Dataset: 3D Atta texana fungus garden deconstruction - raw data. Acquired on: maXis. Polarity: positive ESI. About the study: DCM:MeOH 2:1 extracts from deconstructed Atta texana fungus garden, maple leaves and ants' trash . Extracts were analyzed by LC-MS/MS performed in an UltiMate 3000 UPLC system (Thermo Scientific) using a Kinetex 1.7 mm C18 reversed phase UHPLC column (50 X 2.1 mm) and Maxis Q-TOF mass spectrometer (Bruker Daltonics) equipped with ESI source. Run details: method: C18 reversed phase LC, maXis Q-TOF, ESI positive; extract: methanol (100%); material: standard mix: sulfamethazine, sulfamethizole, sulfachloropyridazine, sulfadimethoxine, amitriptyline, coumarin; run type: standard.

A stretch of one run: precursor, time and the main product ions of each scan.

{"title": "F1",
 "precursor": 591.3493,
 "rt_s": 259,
 "data": [[105.0669, 2], [117.0687, 3], [155.0852, 1], [179.0812, 1], [191.0822, 3], [205.0999, 1], [218.1059, 1], [233.1311, 21], [234.1336, 4], [278.1886, 100], [279.1915, 21], [280.1948, 2]]}

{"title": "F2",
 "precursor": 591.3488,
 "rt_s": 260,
 "data": [[105.0677, 4], [117.0671, 3], [155.0820, 1], [191.0840, 3], [205.0973, 1], [218.1080, 1], [233.1304, 25], [234.1354, 5], [278.1894, 100], [279.1918, 21], [280.1962, 1]]}

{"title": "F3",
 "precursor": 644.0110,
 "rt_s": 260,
 "data": [[167.0242, 5], [204.9720, 4], [205.1082, 5], [209.1135, 6], [233.1292, 16], [241.1213, 5], [278.1887, 100], [279.1920, 25], [300.0012, 5], [324.9310, 5], [327.1773, 5], [339.2189, 5], [345.1825, 5], [355.2017, 6], [379.2551, 5], [383.0385, 5], [462.1307, 5], [491.1532, 4], [547.0311, 6], [568.2637, 5], [602.0219, 35], [622.0354, 6], [639.9466, 8], [644.0103, 43]]}

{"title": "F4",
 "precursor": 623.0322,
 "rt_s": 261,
 "data": [[287.9448, 4], [289.9421, 6], [290.9266, 4], [331.9514, 12], [333.9486, 4], [351.9581, 7], [353.9546, 4], [373.9628, 4], [393.9690, 21], [395.9663, 4], [413.9775, 12], [415.9714, 13], [455.9859, 18], [457.9836, 5], [475.9925, 21], [477.9880, 35], [478.9902, 4], [540.0054, 97], [541.0062, 13], [558.0164, 33], [559.0206, 4], [623.0316, 100]]}

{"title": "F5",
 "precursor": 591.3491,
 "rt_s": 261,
 "data": [[105.0669, 3], [117.0628, 4], [155.0879, 1], [179.0783, 2], [191.0823, 7], [204.0879, 2], [207.0571, 1], [207.1112, 1], [218.1059, 3], [219.0130, 3], [219.1142, 2], [233.1300, 20], [234.1330, 4], [242.9088, 2], [243.0109, 2], [257.9548, 2], [265.0900, 2], [278.1355, 2], [278.1881, 100], [279.0129, 2], [279.1924, 20], [280.1972, 4], [284.8466, 2], [326.9721, 2], [327.1200, 2], [327.1779, 2], [331.2162, 2], [352.1754, 2], [368.0931, 2], [440.0238, 2]]}

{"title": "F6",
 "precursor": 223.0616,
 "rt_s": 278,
 "data": [[95.0799, 7], [113.9644, 7], [121.0388, 8], [132.9574, 13], [145.0758, 8], [147.0923, 7], [151.0577, 7], [153.1363, 6], [155.9720, 7], [160.9546, 7], [165.0776, 8], [169.0344, 37], [170.9600, 9], [176.9854, 6], [190.9997, 57], [192.0021, 15], [196.9720, 7], [205.9155, 7], [207.0289, 100], [208.0340, 12], [208.0534, 9], [209.0094, 69], [210.0046, 11], [214.9852, 8], [215.0132, 8], [216.9989, 11], [218.9691, 6]]}

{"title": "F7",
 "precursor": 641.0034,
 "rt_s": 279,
 "data": [[130.9967, 12], [176.0596, 11], [250.1790, 11], [329.0066, 11], [350.8560, 8], [360.9893, 9], [362.8380, 11], [513.0155, 8], [517.9910, 11], [557.2443, 10], [582.0055, 9], [602.0170, 100], [603.0378, 15], [622.0217, 15]]}

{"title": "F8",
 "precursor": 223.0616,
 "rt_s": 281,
 "data": [[105.0677, 31], [120.0825, 28], [134.9404, 37], [149.0147, 27], [152.0614, 28], [169.0300, 26], [176.1445, 77], [178.1274, 28], [191.0177, 66], [192.9951, 28], [206.9828, 32], [207.0293, 100], [207.1449, 42], [208.0335, 32], [211.9786, 28], [219.0140, 27], [220.8992, 40]]}

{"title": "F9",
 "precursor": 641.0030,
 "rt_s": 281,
 "data": [[118.9912, 12], [179.0971, 12], [232.0247, 14], [237.0706, 13], [311.9440, 20], [316.9216, 13], [380.9783, 16], [399.8286, 17], [491.0673, 14], [492.9694, 15], [500.1396, 15], [502.0032, 13], [538.0162, 16], [602.0280, 100], [603.0351, 17], [624.0319, 13], [638.4245, 14]]}

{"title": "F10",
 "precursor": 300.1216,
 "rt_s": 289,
 "data": [[184.1097, 4], [212.1051, 11], [213.1087, 2], [240.0994, 1], [268.0951, 100], [269.0988, 19], [270.1005, 2], [286.1058, 27], [287.1091, 5]]}

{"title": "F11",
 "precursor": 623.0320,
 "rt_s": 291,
 "data": [[287.9456, 4], [289.9414, 7], [291.9368, 4], [322.1022, 6], [331.9502, 10], [333.9475, 4], [351.9586, 8], [353.9534, 4], [393.9698, 23], [395.9620, 4], [413.9754, 13], [415.9706, 14], [455.9860, 20], [457.9825, 5], [475.9914, 23], [477.9873, 37], [478.9854, 4], [540.0048, 97], [541.0062, 11], [558.0154, 32], [559.0211, 4], [623.0313, 100]]}

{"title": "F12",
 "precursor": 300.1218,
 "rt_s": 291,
 "data": [[95.0812, 1], [184.1113, 6], [185.1126, 2], [212.1048, 13], [213.1055, 2], [219.0141, 1], [240.0977, 2], [268.0950, 100], [269.0983, 19], [270.0992, 2], [286.1054, 35], [287.1082, 4]]}

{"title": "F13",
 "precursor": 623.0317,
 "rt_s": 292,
 "data": [[125.9894, 4], [269.9347, 5], [287.9441, 4], [289.9414, 7], [290.9259, 4], [291.9370, 4], [311.9449, 3], [329.9560, 4], [331.9519, 11], [333.9468, 4], [351.9586, 8], [353.9539, 4], [373.9628, 4], [393.9701, 21], [395.9637, 4], [413.9754, 14], [415.9713, 14], [455.9860, 19], [457.9819, 6], [475.9922, 23], [477.9881, 36], [478.9903, 4], [540.0052, 100], [541.0070, 11], [558.0159, 33], [559.0221, 4], [623.0312, 94]]}

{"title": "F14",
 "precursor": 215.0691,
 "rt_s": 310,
 "data": [[110.9974, 9], [113.9501, 12], [121.0176, 8], [131.9730, 7], [135.0652, 7], [139.0280, 9], [140.1421, 6], [142.0655, 7], [148.9560, 6], [155.0801, 8], [169.9841, 6], [181.1817, 8], [182.0793, 8], [184.1093, 72], [185.1101, 15], [188.9954, 7], [190.0494, 7], [194.9561, 6], [196.1075, 9], [212.1059, 100], [213.1079, 27]]}

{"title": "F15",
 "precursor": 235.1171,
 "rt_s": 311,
 "data": [[110.0676, 56], [120.0795, 100], [134.1036, 33], [144.0384, 26], [147.0781, 28], [173.1302, 37], [184.1092, 94], [190.1566, 28], [198.1665, 33], [207.1220, 28], [212.1091, 29], [212.9527, 27], [235.1151, 77]]}

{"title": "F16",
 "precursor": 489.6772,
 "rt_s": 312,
 "data": [[268.0947, 9], [269.0989, 1], [286.1069, 2], [305.0791, 2], [314.0851, 10], [319.0957, 10], [328.1009, 31], [329.1044, 3], [333.1110, 44], [333.2541, 2], [334.1110, 4], [335.1066, 1], [342.1166, 100], [343.1192, 9], [344.1149, 2], [354.1260, 1], [388.1052, 3], [489.6779, 14]]}

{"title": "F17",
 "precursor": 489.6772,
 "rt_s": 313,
 "data": [[268.0952, 8], [269.0987, 1], [286.1058, 2], [305.0782, 2], [314.0845, 9], [319.0947, 8], [320.0985, 1], [328.1008, 27], [329.1026, 3], [333.1106, 44], [333.2555, 2], [334.1106, 4], [335.1074, 1], [342.1163, 100], [343.1194, 10], [344.1147, 2], [354.1264, 1], [388.1050, 3], [489.6773, 14]]}

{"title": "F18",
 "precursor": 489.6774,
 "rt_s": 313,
 "data": [[268.0950, 16], [269.0989, 2], [286.1041, 6], [287.1110, 2], [305.0831, 1], [314.0845, 14], [316.0839, 2], [319.0952, 9], [328.0995, 33], [329.1012, 4], [330.0978, 1], [333.1097, 46], [333.2535, 3], [334.0977, 5], [335.0977, 2], [342.1156, 100], [343.1178, 12], [344.1100, 2], [354.1288, 2], [360.0729, 1], [370.0942, 1], [378.0816, 1], [388.1050, 7], [389.1096, 1], [390.1010, 1], [489.6779, 9]]}

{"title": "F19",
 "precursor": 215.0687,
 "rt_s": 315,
 "data": [[103.0018, 31], [113.0906, 35], [118.0647, 31], [125.0727, 39], [136.9516, 29], [149.1042, 77], [150.9350, 43], [155.0771, 61], [159.0407, 42], [166.9484, 34], [169.9816, 30], [170.0945, 37], [171.0131, 30], [172.1065, 49], [175.0801, 31], [175.1085, 29], [177.0107, 38], [184.1073, 85], [185.1583, 57], [187.1199, 41], [189.0889, 30], [190.0962, 31], [198.1478, 30], [200.1382, 41], [212.1024, 100], [212.1586, 37]]}

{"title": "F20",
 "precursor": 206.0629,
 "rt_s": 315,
 "data": [[129.0657, 52], [137.0550, 49], [146.0106, 78], [148.0856, 87], [149.0913, 100], [154.0594, 70], [184.1163, 94], [190.0552, 66], [195.0227, 50], [204.1326, 50]]}

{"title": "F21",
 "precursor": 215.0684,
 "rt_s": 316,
 "data": [[107.0573, 87], [111.0818, 61], [131.9721, 52], [133.9285, 78], [139.0253, 99], [144.0551, 67], [146.9276, 60], [149.9366, 59], [155.0682, 49], [157.0749, 61], [170.1553, 75], [174.0802, 46], [187.1217, 97], [196.1300, 52], [197.1052, 51], [212.1007, 100], [213.1119, 78], [213.1627, 48]]}

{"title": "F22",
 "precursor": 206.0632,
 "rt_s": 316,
 "data": [[105.0668, 69], [112.9698, 100], [126.0883, 69], [131.9694, 47], [142.0612, 61], [150.0591, 52], [158.0945, 61], [165.1264, 48], [167.0183, 57], [173.0897, 86], [185.1112, 69], [197.0809, 57], [197.1121, 47]]}

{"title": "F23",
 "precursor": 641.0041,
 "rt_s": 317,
 "data": [[115.0775, 31], [163.0760, 20], [203.0218, 16], [209.0850, 15], [268.0889, 25], [319.9540, 16], [336.1166, 40], [410.3972, 19], [421.1916, 21], [509.2474, 18], [512.1945, 20], [528.9572, 17], [602.0236, 100]]}

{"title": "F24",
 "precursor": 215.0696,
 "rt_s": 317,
 "data": [[95.0523, 57], [97.0981, 34], [107.9720, 37], [112.0679, 42], [115.0807, 39], [123.1157, 40], [127.0883, 62], [128.0583, 35], [137.0543, 35], [160.1171, 35], [161.0916, 36], [167.9547, 36], [172.0713, 37], [176.0049, 43], [177.0975, 34], [179.0667, 38], [184.1087, 37], [187.0983, 39], [188.1371, 50], [189.0905, 35], [196.0754, 41], [197.0890, 34], [197.1258, 43], [212.1121, 100], [213.1103, 70]]}

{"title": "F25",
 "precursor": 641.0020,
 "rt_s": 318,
 "data": [[142.9420, 29], [158.0777, 33], [171.9772, 36], [223.1548, 38], [314.1394, 32], [314.9594, 28], [334.1039, 38], [336.1217, 100], [359.1151, 26], [415.9612, 34], [444.3009, 30], [485.3544, 30], [519.8903, 30], [537.6655, 30], [540.0107, 43], [547.9945, 26], [602.0250, 95], [603.0220, 32], [641.0069, 42]]}

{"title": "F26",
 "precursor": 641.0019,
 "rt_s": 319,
 "data": [[190.9866, 19], [207.9484, 17], [215.0325, 19], [265.0995, 17], [301.2047, 16], [320.1794, 20], [370.7115, 16], [449.0234, 16], [584.4076, 17], [602.0248, 100], [641.0019, 29]]}

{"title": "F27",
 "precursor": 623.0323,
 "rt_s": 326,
 "data": [[269.9368, 3], [287.9441, 4], [289.9416, 7], [290.9247, 5], [329.9558, 4], [331.9508, 12], [333.9486, 4], [351.9585, 10], [353.9556, 5], [373.9627, 5], [393.9681, 24], [395.9650, 4], [411.9786, 3], [413.9749, 16], [415.9711, 14], [455.9877, 21], [457.9818, 6], [475.9906, 21], [477.9879, 41], [478.9879, 5], [540.0051, 100], [541.0087, 12], [558.0159, 35], [623.0314, 96]]}

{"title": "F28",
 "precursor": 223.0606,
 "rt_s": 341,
 "data": [[120.0735, 11], [121.0732, 12], [122.0673, 13], [123.0796, 14], [131.9687, 16], [149.0241, 13], [155.9764, 36], [164.9828, 22], [167.0528, 17], [169.0331, 44], [169.0860, 11], [171.0132, 17], [175.0621, 14], [183.0654, 12], [190.0266, 16], [190.9970, 30], [207.0316, 100], [209.0070, 16], [209.1229, 13], [216.9917, 11]]}

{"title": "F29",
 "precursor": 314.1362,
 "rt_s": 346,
 "data": [[100.0734, 5], [107.0483, 4], [124.0853, 6], [125.0891, 5], [131.0833, 5], [150.0257, 5], [157.9850, 5], [162.1012, 4], [175.1109, 4], [184.1083, 4], [195.1904, 5], [203.0679, 5], [212.1067, 8], [223.0637, 6], [225.0464, 8], [230.1419, 6], [237.0534, 4], [248.0413, 5], [255.0828, 4], [257.0985, 5], [265.8911, 6], [268.0949, 100], [269.0964, 14], [270.1125, 4], [271.2648, 4], [286.1067, 29], [287.1020, 7], [293.0983, 4]]}

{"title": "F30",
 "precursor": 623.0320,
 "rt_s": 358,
 "data": [[269.9359, 4], [287.9480, 5], [289.9426, 6], [290.9254, 5], [291.9400, 4], [329.9577, 4], [331.9525, 12], [333.9473, 4], [351.9585, 10], [353.9542, 6], [393.9690, 22], [395.9650, 4], [413.9765, 15], [415.9721, 13], [455.9875, 20], [457.9836, 7], [475.9935, 23], [477.9885, 38], [478.9834, 4], [540.0057, 100], [541.0082, 11], [558.0157, 34], [559.0194, 4], [623.0313, 95]]}

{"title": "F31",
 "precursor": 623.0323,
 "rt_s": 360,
 "data": [[204.9718, 3], [248.9785, 3], [269.9360, 5], [287.9467, 4], [289.9424, 8], [290.9256, 4], [291.9366, 4], [311.9477, 4], [331.9528, 11], [333.9474, 4], [351.9594, 10], [353.9548, 5], [373.9635, 5], [393.9702, 22], [395.9655, 4], [413.9771, 15], [415.9728, 14], [416.9568, 3], [455.9883, 19], [457.9849, 7], [475.9933, 24], [477.9893, 41], [478.9873, 5], [540.0060, 100], [541.0088, 11], [558.0176, 33], [559.0193, 4], [623.0327, 91]]}

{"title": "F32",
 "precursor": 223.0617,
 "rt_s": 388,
 "data": [[132.9572, 88], [133.9648, 27], [137.9613, 62], [149.0207, 63], [151.0205, 39], [157.0137, 28], [167.0123, 33], [169.0325, 100], [191.0003, 63], [207.0272, 96], [208.0360, 35], [209.0111, 54]]}

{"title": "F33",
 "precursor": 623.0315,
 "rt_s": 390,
 "data": [[269.9345, 3], [287.9467, 4], [289.9422, 7], [290.9270, 4], [291.9373, 4], [329.9571, 5], [331.9524, 11], [333.9472, 5], [351.9605, 9], [353.9545, 5], [373.9637, 4], [393.9707, 23], [395.9672, 4], [411.9791, 3], [413.9755, 15], [415.9708, 15], [455.9868, 20], [457.9825, 8], [475.9926, 24], [477.9880, 40], [478.9873, 4], [540.0051, 100], [541.0099, 12], [558.0178, 32], [559.0188, 4], [623.0310, 91]]}

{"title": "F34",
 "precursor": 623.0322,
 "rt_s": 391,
 "data": [[245.9355, 4], [269.9364, 5], [274.9315, 4], [287.9485, 6], [289.9426, 8], [290.9258, 5], [291.9393, 4], [329.9556, 4], [331.9526, 12], [333.9481, 4], [351.9578, 10], [352.9443, 3], [353.9530, 6], [373.9653, 4], [393.9707, 25], [395.9660, 5], [411.9808, 3], [413.9770, 17], [415.9720, 14], [455.9870, 21], [457.9817, 7], [475.9938, 24], [477.9897, 40], [478.9882, 5], [540.0057, 100], [541.0075, 13], [558.0168, 37], [559.0196, 4], [623.0322, 86]]}

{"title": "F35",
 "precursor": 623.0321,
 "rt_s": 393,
 "data": [[245.9360, 4], [269.9346, 4], [287.9444, 5], [289.9413, 6], [290.9245, 4], [291.9372, 4], [329.9558, 4], [331.9507, 12], [333.9480, 4], [351.9592, 9], [353.9554, 5], [373.9613, 4], [393.9683, 22], [395.9632, 5], [413.9767, 17], [415.9718, 13], [455.9866, 20], [457.9842, 6], [475.9940, 22], [477.9880, 41], [478.9853, 4], [540.0051, 100], [541.0068, 12], [558.0162, 36], [559.0195, 4], [623.0312, 94]]}

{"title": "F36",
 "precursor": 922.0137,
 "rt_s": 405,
 "data": [[169.0562, 7], [176.0646, 10], [223.0645, 5], [313.1652, 6], [347.0980, 6], [371.0954, 6], [540.9571, 6], [653.9058, 5], [922.0142, 100]]}

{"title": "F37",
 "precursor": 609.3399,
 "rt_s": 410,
 "data": [[184.8885, 5], [189.0203, 5], [193.1060, 5], [239.0902, 9], [281.0480, 5], [297.2423, 6], [299.0672, 9], [303.0235, 9], [310.9210, 5], [313.2744, 6], [355.0735, 16], [373.0896, 6], [378.1897, 5], [391.9698, 6], [446.0431, 6], [609.3426, 100]]}

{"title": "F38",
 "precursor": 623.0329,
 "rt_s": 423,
 "data": [[125.9891, 4], [269.9362, 4], [274.9321, 4], [287.9472, 4], [289.9422, 8], [290.9273, 4], [291.9371, 4], [309.9526, 4], [311.9449, 4], [331.9535, 13], [333.9506, 5], [351.9582, 9], [352.9459, 4], [353.9543, 5], [373.9641, 6], [391.9743, 4], [393.9695, 25], [395.9666, 5], [411.9816, 4], [413.9762, 15], [415.9721, 16], [455.9856, 24], [457.9810, 7], [475.9929, 24], [477.9885, 42], [478.9875, 6], [540.0067, 100], [541.0100, 12], [558.0150, 32], [559.0170, 4], [623.0327, 91]]}

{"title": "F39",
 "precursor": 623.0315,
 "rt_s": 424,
 "data": [[269.9362, 4], [287.9468, 4], [289.9414, 8], [290.9269, 5], [291.9384, 4], [309.9500, 4], [311.9468, 4], [329.9559, 4], [331.9528, 14], [333.9469, 5], [351.9600, 9], [353.9556, 6], [373.9634, 4], [393.9700, 25], [395.9653, 4], [413.9765, 14], [415.9721, 14], [455.9871, 20], [457.9843, 6], [475.9934, 25], [477.9888, 42], [478.9898, 5], [540.0059, 100], [541.0081, 13], [558.0168, 36], [559.0235, 4], [623.0323, 93]]}

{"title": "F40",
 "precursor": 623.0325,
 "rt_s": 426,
 "data": [[125.9885, 4], [269.9341, 4], [287.9448, 4], [289.9417, 9], [290.9248, 4], [291.9388, 4], [311.9457, 4], [329.9551, 3], [331.9523, 11], [333.9495, 3], [351.9584, 10], [353.9541, 5], [373.9608, 5], [393.9692, 24], [395.9662, 4], [413.9757, 16], [415.9710, 14], [455.9869, 22], [457.9846, 7], [475.9927, 25], [477.9893, 39], [478.9874, 5], [540.0059, 100], [541.0085, 14], [558.0155, 32], [559.0209, 5], [623.0312, 89]]}
